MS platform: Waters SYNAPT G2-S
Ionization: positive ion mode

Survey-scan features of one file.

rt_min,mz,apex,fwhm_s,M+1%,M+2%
0.59,367.3342,4.7e2,7,-,-
0.59,313.9048,4.6e2,10,-,-
0.59,88.0140,4.4e2,14,-,-
0.60,549.4858,7.2e2,19,-,-
0.60,425.3241,5.2e2,8,-,-
0.60,92.9667,4.7e2,5,-,-
0.62,267.9513,4.7e2,12,-,-
0.62,135.0807,4.5e2,9,-,-
0.64,570.4331,6.0e2,7,-,-
0.64,476.1654,5.8e2,13,-,-
0.64,608.3698,5.7e2,11,-,-
0.64,293.2098,5.2e2,7,-,-
0.64,538.4900,5.1e2,18,-,-
0.64,62.9823,4.3e2,9,-,-
0.67,148.9959,6.2e2,14,-,-
0.67,295.8946,5.0e2,19,-,-
0.67,204.8894,4.7e2,14,-,-
0.67,563.2258,4.3e2,20,-,-
0.67,577.2030,4.2e2,14,-,-
0.69,120.9535,5.0e2,11,-,-
0.69,136.0618,4.5e2,14,-,-
0.74,240.8820,6.9e2,8,-,-
0.74,348.0700,5.9e2,11,-,-
0.74,255.8687,4.9e2,10,-,-
0.74,341.1928,4.7e2,7,-,-
0.76,483.3661,5.9e2,15,-,-
0.76,121.9716,5.7e2,12,-,-
0.76,164.1279,4.7e2,12,-,-
0.76,158.0402,4.3e2,12,-,-
0.78,664.4580,8.4e2,9,-,-
0.78,301.1404,5.3e2,11,-,-
0.78,173.0131,4.7e2,12,-,-
0.78,213.0198,4.5e2,8,-,-
0.79,694.6342,6.5e2,5,-,-
0.79,556.2749,6.3e2,7,-,-
0.79,237.2208,5.4e2,13,-,-
0.79,249.1837,5.0e2,17,-,-
0.79,113.0902,4.0e2,9,-,-
0.83,89.0601,4.4e2,11,-,-
0.85,89.9400,5.4e2,11,-,-
0.86,370.3553,4.3e2,11,-,-
